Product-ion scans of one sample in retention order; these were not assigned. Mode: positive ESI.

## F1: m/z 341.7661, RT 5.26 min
[341.7704, 18] [340.2594, 47] [339.2570, 4] [326.2539, 8] [230.1973, 16] [228.1790, 7] [227.1751, 47] [213.1674, 9] [199.1804, 29] [185.1646, 6] [156.1015, 10] [143.0891, 7] [142.0856, 96] [131.1281, 5] [128.1060, 11] [115.0937, 6] [114.0904, 100] [112.0858, 10] [100.1109, 9]

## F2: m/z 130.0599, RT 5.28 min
[128.0484, 37] [117.0566, 10] [112.9553, 7] [106.0494, 16] [105.0887, 6] [105.0429, 18] [104.0513, 15] [103.0531, 100] [102.0456, 36] [97.9669, 15] [95.0500, 33]

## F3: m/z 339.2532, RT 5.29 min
[339.2579, 4] [326.2506, 6] [230.1974, 13] [228.1786, 6] [227.1754, 44] [213.1662, 8] [211.1547, 5] [200.1830, 4] [199.1810, 25] [185.1651, 8] [156.1014, 10] [143.0884, 7] [142.0857, 90] [131.1285, 5] [128.1062, 10] [115.0936, 8] [114.0905, 100] [112.0863, 9] [100.1108, 11]

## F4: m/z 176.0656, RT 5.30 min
[131.0678, 10] [130.0645, 100] [103.0531, 22]

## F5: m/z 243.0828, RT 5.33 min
[241.1540, 14] [240.1508, 18] [225.0659, 12] [210.1024, 30] [198.0698, 18] [197.1263, 18] [197.0704, 44] [184.0863, 12] [172.1133, 18] [172.0862, 30] [170.0703, 12] [154.0738, 32] [145.0751, 13] [144.0789, 21] [144.0417, 23] [143.0702, 19] [138.1239, 11] [130.0639, 54] [120.0804, 100] [116.0489, 16] [103.0531, 33] [98.0581, 27]

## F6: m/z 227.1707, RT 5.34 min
[212.1047, 27] [203.0858, 31] [197.0933, 31] [185.7848, 26] [185.1055, 33] [183.0926, 25] [181.0969, 100] [168.2198, 40] [167.0578, 25] [160.0781, 25] [143.0613, 27] [142.0718, 27] [138.1258, 34] [138.0914, 29] [134.9550, 26] [130.0656, 34] [125.0701, 33] [116.0554, 25] [111.0547, 55] [106.0643, 31] [103.0529, 31] [95.0502, 25]

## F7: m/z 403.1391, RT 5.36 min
[403.1450, 15] [333.1069, 16] [332.1066, 74] [298.1191, 15] [286.0992, 10] [270.1238, 11] [252.1132, 10] [217.0611, 15] [213.1243, 15] [211.1080, 10] [188.0732, 11] [174.0561, 10] [146.0259, 27] [144.0802, 11] [144.0433, 100] [143.0600, 30] [130.0860, 11] [130.0631, 16] [128.0697, 26] [120.0813, 21] [116.0700, 61] [100.0203, 10]

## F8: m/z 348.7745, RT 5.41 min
[348.7776, 18] [344.2845, 13] [343.2815, 67] [340.2614, 10] [326.2550, 5] [241.1912, 9] [230.1975, 13] [227.1754, 24] [213.1698, 8] [199.1807, 28] [156.1015, 30] [142.0858, 37] [131.1287, 5] [128.1062, 45] [114.0906, 46] [101.1143, 7] [100.1109, 100]

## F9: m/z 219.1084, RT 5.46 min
[192.0935, 18] [191.0847, 100] [190.0756, 18] [189.0712, 17] [172.0765, 21] [157.0893, 14] [149.1041, 16] [144.0800, 81] [144.0437, 16] [143.0713, 18] [132.0799, 19] [132.0434, 27] [131.0633, 13] [130.0652, 74] [128.0590, 14] [118.0616, 17] [117.0714, 17] [117.0571, 23] [115.0540, 36] [112.0067, 13] [104.0490, 14] [103.0278, 13]

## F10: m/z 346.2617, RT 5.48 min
[343.2816, 8] [340.2639, 4] [244.2135, 5] [227.1767, 12] [199.1807, 11] [156.1017, 8] [142.0857, 40] [128.1063, 23] [115.0935, 6] [114.0904, 100] [100.1110, 43]

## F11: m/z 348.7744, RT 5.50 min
[348.7786, 31] [344.2840, 6] [343.2817, 32] [341.2630, 10] [340.2608, 47] [302.2236, 15] [244.2130, 14] [241.1911, 7] [230.1978, 7] [228.1794, 6] [227.1760, 60] [200.1836, 6] [199.1806, 46] [156.1020, 21] [143.0886, 6] [142.0858, 95] [131.1285, 4] [128.1064, 25] [115.0938, 6] [114.0906, 100] [101.1144, 6] [100.1110, 68]

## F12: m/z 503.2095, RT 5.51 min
[503.2134, 5] [230.1004, 13] [229.0971, 100] [188.0703, 6] [185.0786, 6] [184.0758, 48] [183.0917, 13] [130.0646, 9] [116.0697, 5]

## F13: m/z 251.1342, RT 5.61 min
[210.1023, 20] [183.0914, 12] [182.0996, 9] [181.0971, 100] [172.1017, 5] [167.0720, 5] [166.0739, 9] [153.0650, 11] [151.0856, 4] [144.0815, 9] [143.0606, 4] [137.0714, 11] [132.0460, 5] [131.0464, 6] [130.0652, 6] [128.0505, 5] [121.0642, 98] [121.0278, 40] [118.0626, 7] [115.0534, 6] [111.9829, 4] [103.0543, 12]

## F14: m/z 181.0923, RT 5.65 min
[172.0718, 18] [167.0580, 28] [154.1313, 22] [152.0937, 28] [135.0912, 26] [134.9560, 21] [134.0961, 24] [121.0916, 26] [120.0684, 16] [117.0605, 18] [115.0546, 82] [111.9813, 24] [110.0618, 17] [109.0136, 25] [106.0719, 17] [105.0673, 27] [103.0001, 21] [101.9489, 18] [101.0030, 100] [100.9276, 18] [98.9701, 31] [97.9680, 65]

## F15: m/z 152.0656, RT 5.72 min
[150.0597, 15] [145.0836, 11] [137.1070, 11] [137.0457, 33] [136.0385, 59] [134.0561, 11] [133.0549, 11] [126.0741, 11] [125.1110, 14] [125.0673, 11] [124.0777, 18] [124.0409, 17] [121.0394, 19] [120.0446, 100] [118.9643, 11] [110.0585, 20] [109.0728, 12] [109.0164, 12] [105.9522, 19] [104.0474, 12] [103.0531, 51] [96.0421, 40]

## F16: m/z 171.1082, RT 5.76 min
[169.0768, 12] [168.0703, 19] [160.0274, 9] [155.0593, 24] [152.0698, 24] [150.0959, 9] [146.0611, 40] [144.0677, 15] [140.0479, 10] [132.1042, 9] [132.0430, 100] [130.0631, 17] [130.0405, 11] [129.0695, 13] [129.0497, 22] [128.0487, 77] [126.0570, 9] [124.0417, 10] [118.0635, 74] [117.0560, 31] [113.9643, 9] [104.0483, 33]

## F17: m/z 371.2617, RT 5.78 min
[371.2658, 32] [359.2652, 18] [312.2280, 12] [270.1814, 15] [261.1997, 8] [260.1972, 41] [242.1872, 8] [233.1647, 10] [229.1550, 6] [213.1598, 44] [185.1646, 37] [171.1496, 5] [171.1128, 56] [147.1125, 41] [144.1199, 10] [143.1174, 100] [142.0854, 6] [130.0853, 20] [129.1013, 18] [120.0800, 19] [116.0696, 21] [114.0903, 11]

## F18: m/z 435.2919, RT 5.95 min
[435.2954, 28] [393.2301, 4] [388.2549, 6] [280.1748, 17] [279.1704, 100] [275.1709, 6] [270.1866, 8] [269.1861, 35] [258.1427, 5] [185.1651, 6] [173.1290, 7] [171.1131, 12] [166.0863, 24] [156.1013, 17] [143.1169, 16] [128.1066, 28] [116.0697, 29] [107.0484, 5]

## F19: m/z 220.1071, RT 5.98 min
[192.0912, 10] [191.0860, 100] [190.0779, 7] [189.0711, 11] [177.1375, 12] [165.0735, 7] [146.1078, 8] [146.0582, 10] [144.0821, 7] [144.0461, 9] [134.9548, 19] [132.0459, 23] [130.0636, 17] [128.0479, 14] [120.9406, 8] [120.0788, 7] [118.0642, 10] [116.0491, 9] [105.0707, 8] [104.0494, 12] [103.0507, 9] [96.0789, 7]

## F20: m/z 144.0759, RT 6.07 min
[133.9447, 9] [131.9657, 11] [131.0602, 9] [130.9737, 25] [130.0595, 13] [130.0450, 11] [129.0452, 22] [128.0515, 18] [127.0570, 25] [126.9694, 13] [125.0372, 11] [124.9765, 11] [118.0659, 52] [117.0558, 59] [116.9129, 14] [116.0762, 14] [116.0475, 100] [115.0524, 83] [105.0455, 16] [100.9409, 10]

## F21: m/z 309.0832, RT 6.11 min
[285.8059, 28] [265.0872, 29] [264.0833, 29] [263.0815, 100] [207.0964, 28] [206.0824, 26] [204.0693, 22] [195.0908, 29] [194.0993, 29] [193.1374, 27] [174.0542, 61] [156.0784, 38] [152.0717, 30] [146.0588, 77] [144.0437, 45] [138.9689, 23] [136.9732, 37] [132.0439, 44] [130.0654, 48] [128.0474, 30] [106.0638, 31] [105.0689, 25]

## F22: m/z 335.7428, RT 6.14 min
[312.2288, 10] [261.1991, 12] [260.1967, 79] [259.1441, 7] [242.1862, 8] [214.1628, 7] [213.1594, 58] [199.1442, 36] [186.1681, 7] [185.1647, 62] [172.1529, 9] [171.1491, 100] [148.1156, 6] [147.1122, 76] [130.0858, 31] [130.0647, 5] [129.1015, 30]

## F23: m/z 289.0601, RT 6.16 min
[211.1423, 10] [174.0538, 5] [158.0588, 10] [146.0259, 6] [145.0467, 13] [144.0438, 100] [130.0623, 6] [120.0553, 4] [116.0497, 8] [100.0204, 14]

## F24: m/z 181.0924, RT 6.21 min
[168.0694, 14] [166.0740, 91] [165.0646, 42] [154.0679, 24] [153.0646, 85] [151.0494, 100] [138.0798, 25] [136.0754, 17] [124.0616, 14] [123.0552, 33] [121.0885, 15] [121.0506, 24] [120.0432, 16] [117.0551, 16] [110.0461, 20] [109.0748, 16] [106.0277, 15] [105.0439, 18] [101.0017, 48] [97.9673, 45] [95.9735, 16] [95.0601, 29]

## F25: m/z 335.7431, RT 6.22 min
[335.7434, 9] [333.1341, 8] [332.1664, 10] [286.2099, 7] [261.2033, 11] [260.1970, 86] [220.0885, 9] [213.1588, 62] [199.1453, 39] [185.1641, 56] [172.1515, 10] [171.1492, 100] [158.0609, 11] [147.1133, 54] [144.0816, 8] [144.0449, 12] [139.0850, 7] [130.0850, 47] [129.1021, 36] [120.0811, 16] [116.0681, 8] [101.9480, 7]

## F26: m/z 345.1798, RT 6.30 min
[329.1118, 45] [273.0503, 15] [261.1265, 15] [257.1273, 33] [218.0451, 22] [211.0496, 23] [202.0501, 19] [183.0555, 14] [174.0572, 16] [156.0432, 32] [155.0607, 16] [146.0604, 29] [145.0756, 34] [144.0439, 100] [142.0867, 14] [140.1406, 14] [132.0443, 35] [130.0643, 17] [128.0502, 19] [120.0804, 15] [118.0647, 41] [117.0564, 15]

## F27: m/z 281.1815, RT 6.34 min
[220.0882, 16] [203.0852, 4] [192.0933, 15] [191.0855, 10] [153.0733, 9] [152.0701, 100] [124.0749, 6] [120.0438, 11]

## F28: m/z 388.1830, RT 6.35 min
[386.1812, 7] [385.1773, 22] [229.0976, 48] [211.0882, 7] [188.0697, 9] [185.0788, 12] [184.0761, 100] [183.0920, 23] [159.0929, 5] [156.0985, 5] [156.0781, 12] [154.9838, 5] [149.0238, 9] [146.0599, 8] [144.0799, 5] [144.0441, 5] [142.0850, 5] [136.9738, 21] [131.0674, 6] [130.0640, 31] [128.1067, 9] [100.1112, 10]

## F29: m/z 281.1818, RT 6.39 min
[235.1128, 5] [221.0916, 10] [220.0883, 92] [219.0782, 7] [205.1005, 13] [204.0915, 12] [203.0848, 28] [202.0777, 20] [193.0964, 17] [192.0933, 80] [191.0853, 46] [190.0769, 5] [153.0732, 10] [152.0702, 100] [120.0435, 11] [115.0525, 6] [105.0328, 5]

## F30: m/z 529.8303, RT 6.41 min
[521.3115, 5] [507.3265, 7] [374.2387, 5] [325.1870, 12] [310.2134, 8] [229.1559, 4] [213.1220, 5] [212.1033, 10] [211.1437, 10] [183.1486, 8] [169.1333, 7] [130.0648, 4] [117.0728, 4] [116.0695, 100]

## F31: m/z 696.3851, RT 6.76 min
[638.3473, 7] [583.3246, 14] [472.2939, 5] [455.2654, 7] [427.2710, 7] [409.2477, 5] [342.1811, 12] [308.1985, 5] [296.1967, 6] [246.1176, 13] [245.1138, 100] [228.1345, 15] [217.1339, 5] [213.1240, 13] [201.1412, 5] [200.1391, 41] [195.1133, 5] [169.1331, 7] [155.1175, 6] [126.0541, 9] [120.0788, 8] [116.0694, 6]

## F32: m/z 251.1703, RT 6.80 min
[140.0894, 8] [139.0860, 100] [111.0906, 5] [110.0591, 30] [96.0432, 4] [95.0847, 13]

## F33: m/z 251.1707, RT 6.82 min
[140.0893, 8] [139.0860, 100] [110.0592, 25] [95.0843, 13]

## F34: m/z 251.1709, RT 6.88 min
[227.0809, 10] [209.0710, 19] [181.0760, 16] [154.0649, 9] [140.0889, 6] [139.0859, 100] [110.0591, 28] [95.0841, 11]

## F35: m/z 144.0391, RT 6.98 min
[128.0606, 17] [123.0351, 8] [117.0565, 30] [116.9087, 6] [116.0488, 100] [115.0532, 12] [108.0712, 8] [103.0534, 13] [102.9350, 7]

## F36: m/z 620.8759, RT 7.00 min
[527.8308, 14] [408.2489, 18] [385.2487, 11] [377.2293, 8] [376.2235, 22] [329.1817, 57] [298.1760, 18] [277.1535, 22] [272.1603, 34] [258.1438, 10] [249.1595, 24] [245.1871, 11] [227.1369, 9] [213.1587, 48] [188.1095, 9] [187.1073, 100] [185.1643, 35] [173.0928, 39] [145.0968, 34] [143.0808, 12] [137.0779, 9] [136.0751, 52]

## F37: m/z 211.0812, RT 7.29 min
[194.0794, 8] [193.0756, 66] [192.0695, 16] [170.0779, 11] [169.0762, 100] [168.0674, 13] [167.0597, 27] [166.0637, 6] [154.0722, 5] [141.0572, 4] [140.0485, 14] [138.1273, 5] [115.0536, 31] [114.0903, 6] [98.0588, 14]

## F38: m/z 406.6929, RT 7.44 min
[406.6975, 62] [398.1908, 6] [397.6920, 14] [384.6834, 13] [351.1571, 8] [350.6587, 10] [350.1556, 41] [341.1488, 13] [328.1407, 13] [327.1513, 16] [323.1035, 12] [306.1339, 8] [296.0721, 7] [294.1153, 6] [293.1252, 8] [155.0121, 13] [154.0855, 14] [134.9774, 22] [131.0686, 14] [130.0647, 100] [126.0537, 8] [116.0707, 7]

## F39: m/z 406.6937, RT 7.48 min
[406.6971, 100] [398.1934, 4] [397.6963, 9] [385.1863, 4] [384.6838, 4] [375.6790, 5] [351.1611, 5] [350.6566, 8] [350.1564, 27] [345.1499, 3] [341.1500, 4] [328.1415, 5] [327.6526, 7] [327.1511, 9] [325.0445, 4] [284.1158, 9] [259.1181, 3] [155.0702, 10] [154.0844, 3] [130.0637, 12] [116.0700, 6] [100.0386, 3]

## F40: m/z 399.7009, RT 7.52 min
[319.1633, 8] [307.1239, 8] [294.1233, 14] [267.1335, 18] [266.1285, 100] [248.1183, 16] [203.0416, 24] [196.0568, 8] [192.0591, 8] [187.0731, 9] [185.0710, 21] [173.0800, 8] [167.0602, 17] [152.9484, 10] [143.0376, 10] [134.9798, 16] [132.1013, 9] [131.0641, 9] [131.0012, 8] [130.0639, 33] [122.0570, 8] [116.0689, 7]

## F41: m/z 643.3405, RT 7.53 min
[600.3771, 22] [598.3765, 18] [582.3382, 17] [566.3343, 26] [496.1237, 19] [488.6554, 18] [419.1809, 18] [368.6802, 21] [367.1361, 100] [359.0620, 18] [346.0663, 18] [330.2047, 18] [290.2101, 17] [230.1100, 18] [213.1222, 46] [211.1081, 20] [197.1241, 18] [196.0726, 17] [169.0984, 25] [155.0711, 18] [128.1049, 22] [116.0722, 28]

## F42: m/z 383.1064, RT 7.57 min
[383.1081, 13] [304.1024, 9] [303.1029, 10] [257.1285, 14] [248.9698, 12] [247.0308, 9] [241.0970, 16] [230.9612, 18] [220.0844, 8] [214.9876, 29] [211.0590, 9] [203.1619, 9] [187.0867, 11] [154.9871, 10] [144.0796, 13] [144.0445, 100] [143.0610, 8] [143.0007, 16] [136.9735, 90] [134.9556, 11] [129.1012, 18] [124.9897, 50]

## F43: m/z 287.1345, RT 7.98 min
[254.0485, 5] [211.1415, 8] [175.0856, 31] [170.0828, 5] [158.0811, 5] [158.0612, 28] [157.0757, 63] [152.9461, 8] [142.0858, 10] [131.0683, 12] [130.0644, 84] [119.0677, 13] [118.0644, 100] [114.0908, 14]

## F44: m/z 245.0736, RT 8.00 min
[192.0953, 20] [190.0742, 18] [170.9135, 23] [168.9202, 27] [167.9998, 15] [157.0426, 22] [155.0765, 18] [154.0731, 97] [153.8940, 21] [145.0791, 15] [144.0426, 17] [138.0754, 14] [133.0817, 15] [131.0686, 17] [130.0641, 21] [123.0059, 16] [120.0805, 100] [116.9651, 21] [115.0530, 14] [111.9978, 20] [98.0587, 39] [95.0847, 23]

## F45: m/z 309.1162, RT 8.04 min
[226.0411, 17] [209.9602, 28] [194.9070, 26] [193.0952, 21] [181.0506, 17] [179.0043, 21] [174.0547, 23] [165.9504, 25] [161.0713, 35] [154.9962, 16] [154.9410, 17] [153.1248, 16] [140.9949, 21] [138.9714, 23] [136.9738, 100] [134.9771, 25] [134.9547, 33] [130.0257, 18] [121.0293, 16] [105.9940, 18] [105.0325, 16] [101.9975, 19]

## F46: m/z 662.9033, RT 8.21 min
[470.3055, 14] [469.3037, 41] [428.2502, 27] [381.1530, 29] [357.2206, 17] [356.2172, 81] [330.1850, 13] [329.1836, 100] [328.2231, 44] [310.2127, 12] [298.1774, 18] [270.1808, 19] [258.1449, 25] [257.1508, 18] [239.1380, 42] [215.1385, 16] [200.1284, 10] [187.1423, 11] [187.1077, 89] [182.1180, 20] [157.0981, 12] [129.1023, 56]

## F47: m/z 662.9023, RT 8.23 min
[662.9078, 13] [642.3810, 18] [582.3857, 20] [541.3387, 10] [484.3172, 11] [483.3172, 14] [470.3030, 17] [469.3033, 64] [428.2487, 32] [381.1513, 29] [370.2346, 18] [357.2223, 20] [356.2188, 100] [342.2368, 10] [330.1828, 17] [329.1812, 75] [328.2230, 31] [257.1492, 10] [239.1392, 11] [200.1279, 11] [187.1078, 49] [129.1016, 29]

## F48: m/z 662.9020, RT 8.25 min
[642.3835, 14] [469.3034, 39] [428.2491, 23] [381.1507, 13] [370.2345, 17] [357.2215, 16] [356.2182, 81] [330.1841, 23] [329.1817, 100] [328.2239, 48] [298.1779, 16] [270.1811, 11] [258.1467, 18] [257.1486, 12] [253.1533, 13] [239.1389, 41] [215.1395, 17] [187.1079, 85] [182.1173, 20] [172.1339, 12] [143.0809, 19] [129.1017, 74]

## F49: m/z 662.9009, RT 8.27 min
[483.3179, 13] [469.3011, 27] [428.2516, 17] [370.2328, 17] [357.2220, 18] [356.2183, 72] [330.1848, 16] [329.1818, 100] [328.2236, 46] [298.1765, 13] [270.1805, 13] [258.1467, 18] [257.1515, 19] [253.1546, 14] [239.1387, 27] [200.1278, 18] [187.1077, 83] [185.0918, 11] [182.1186, 22] [172.1339, 15] [143.0813, 12] [129.1014, 45]

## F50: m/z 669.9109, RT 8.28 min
[669.9179, 14] [642.3823, 19] [596.4016, 23] [570.3539, 14] [484.3218, 17] [483.3172, 73] [428.2504, 23] [384.2503, 14] [371.2375, 18] [370.2337, 100] [351.1629, 9] [342.2390, 29] [330.1837, 23] [329.1825, 100] [298.1758, 10] [271.1651, 41] [267.1707, 12] [258.1451, 13] [253.1541, 73] [200.1285, 13] [187.1071, 44] [143.1170, 11]

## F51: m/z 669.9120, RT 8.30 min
[669.9166, 11] [642.3813, 18] [596.4019, 21] [570.3535, 12] [541.3331, 9] [484.3191, 18] [483.3174, 72] [428.2509, 31] [384.2495, 13] [371.2367, 18] [370.2340, 100] [342.2390, 26] [330.1858, 18] [329.1821, 91] [271.1656, 41] [267.1733, 9] [253.1547, 65] [200.1281, 9] [187.1082, 42] [182.1180, 11] [171.1123, 10] [143.1185, 12]

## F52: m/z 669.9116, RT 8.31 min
[669.9138, 10] [642.3803, 13] [596.4014, 17] [570.3563, 15] [541.3369, 10] [484.3206, 13] [483.3184, 58] [428.2512, 18] [384.2503, 8] [371.2366, 20] [370.2338, 100] [342.2386, 29] [330.1859, 11] [329.1818, 71] [271.1655, 41] [258.1443, 9] [254.1578, 7] [253.1551, 54] [200.1289, 8] [187.1075, 31] [182.1177, 8] [143.1177, 11]

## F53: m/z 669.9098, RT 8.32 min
[669.9187, 12] [642.3845, 11] [596.4009, 21] [570.3578, 12] [484.3228, 13] [483.3173, 64] [428.2505, 25] [384.2487, 9] [371.2358, 21] [370.2340, 100] [342.2386, 31] [330.1844, 21] [329.1819, 94] [271.1651, 40] [258.1460, 11] [254.1583, 10] [253.1543, 68] [200.1289, 9] [187.1079, 39] [182.1172, 11] [171.1128, 9] [143.1179, 11]

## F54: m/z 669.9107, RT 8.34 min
[669.9155, 16] [642.3829, 14] [596.4016, 23] [570.3557, 12] [541.3334, 11] [484.3198, 18] [483.3172, 64] [428.2498, 19] [384.2490, 12] [371.2369, 22] [370.2336, 100] [342.2385, 32] [330.1858, 16] [329.1826, 90] [298.1776, 9] [271.1652, 42] [267.1700, 9] [258.1465, 12] [254.1574, 9] [253.1547, 60] [187.1076, 44] [143.1174, 14]

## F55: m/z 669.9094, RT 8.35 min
[669.9157, 17] [642.3799, 16] [596.4009, 30] [570.3538, 21] [497.3330, 19] [484.3185, 17] [483.3176, 59] [428.2506, 29] [384.2506, 28] [371.2352, 20] [370.2332, 100] [342.2380, 34] [330.1846, 21] [329.1818, 98] [285.1814, 11] [271.1651, 50] [267.1711, 21] [254.1578, 11] [253.1547, 67] [187.1075, 45] [182.1165, 11] [143.1177, 17]

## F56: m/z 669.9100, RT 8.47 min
[669.9147, 11] [642.3798, 18] [596.4022, 30] [563.8482, 9] [563.3476, 13] [541.3315, 10] [484.3198, 20] [483.3173, 83] [429.2547, 8] [428.2502, 30] [371.2352, 26] [370.2335, 100] [342.2375, 36] [330.1848, 18] [329.1819, 74] [298.1759, 12] [271.1661, 13] [270.1795, 12] [253.1544, 24] [214.1441, 24] [187.1078, 34] [129.1010, 25]

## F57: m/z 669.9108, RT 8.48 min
[669.9131, 9] [642.3815, 20] [597.4056, 8] [596.4006, 21] [563.3475, 11] [541.3345, 8] [484.3189, 18] [483.3173, 67] [428.2517, 23] [371.2370, 21] [370.2334, 100] [343.2398, 8] [342.2380, 34] [330.1855, 13] [329.1820, 74] [298.1765, 10] [271.1684, 10] [270.1809, 10] [253.1545, 20] [214.1441, 14] [187.1079, 36] [129.1017, 20]

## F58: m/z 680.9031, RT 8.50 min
[680.9030, 40] [664.3615, 18] [596.4006, 15] [574.3383, 17] [563.3170, 15] [483.3192, 39] [450.2330, 30] [370.2346, 88] [351.1645, 43] [342.2385, 49] [329.1829, 48] [324.2313, 13] [271.1655, 33] [258.1443, 13] [253.1541, 64] [214.1450, 26] [196.1330, 26] [188.1095, 14] [187.1079, 100] [186.1489, 37] [157.0970, 13] [129.1021, 46]

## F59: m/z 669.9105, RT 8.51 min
[669.9156, 11] [642.3811, 19] [596.4014, 22] [563.8512, 10] [563.3481, 12] [541.3345, 8] [484.3195, 19] [483.3170, 66] [428.2506, 21] [371.2369, 21] [370.2336, 100] [343.2415, 9] [342.2380, 37] [330.1851, 14] [329.1820, 79] [271.1649, 12] [270.1808, 10] [258.1447, 9] [253.1544, 22] [214.1440, 16] [187.1077, 36] [129.1014, 20]

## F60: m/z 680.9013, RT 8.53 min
[680.9062, 100] [671.9036, 12] [664.3623, 11] [596.4036, 13] [574.8399, 15] [574.3367, 18] [484.3206, 12] [483.3159, 38] [450.2322, 13] [384.2469, 9] [371.2371, 10] [370.2338, 56] [351.1648, 24] [342.2377, 28] [329.1826, 24] [258.1465, 9] [253.1533, 16] [214.1454, 21] [196.1324, 9] [187.1074, 49] [186.1480, 10] [129.1009, 13]

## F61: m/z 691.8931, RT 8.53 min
[691.8973, 100] [689.8917, 22] [689.3918, 43] [688.8893, 60] [681.8967, 3] [679.8883, 3] [670.3859, 3] [667.3773, 2] [626.8488, 3]

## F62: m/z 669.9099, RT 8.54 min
[669.9173, 9] [660.9120, 8] [642.3824, 17] [596.4011, 21] [563.3486, 16] [484.3207, 18] [483.3177, 71] [428.2500, 25] [371.2355, 20] [370.2332, 100] [343.2423, 8] [342.2389, 36] [330.1851, 17] [329.1823, 79] [298.1768, 8] [271.1653, 15] [270.1825, 10] [258.1460, 9] [253.1542, 21] [214.1440, 16] [187.1076, 36] [129.1016, 24]

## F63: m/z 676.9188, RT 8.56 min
[642.3788, 16] [610.4186, 19] [570.3582, 12] [541.3340, 14] [498.3346, 17] [497.3329, 60] [483.3175, 13] [428.2501, 29] [385.2527, 23] [384.2496, 90] [370.2334, 27] [356.2545, 28] [330.1862, 19] [329.1821, 100] [285.1804, 40] [268.1729, 12] [267.1705, 74] [258.1442, 11] [214.1437, 23] [196.1339, 16] [187.1080, 65] [143.1175, 15]

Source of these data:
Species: Photorhabdus or Xenorhabdus
MS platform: impact
Preparation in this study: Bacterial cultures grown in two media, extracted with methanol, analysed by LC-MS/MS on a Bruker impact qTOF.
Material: bacterial culture extract
Extract: methanol
Method: Bruker impact qTOF LC-MS/MS
Data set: PhotoXeno Thai screen
Tags: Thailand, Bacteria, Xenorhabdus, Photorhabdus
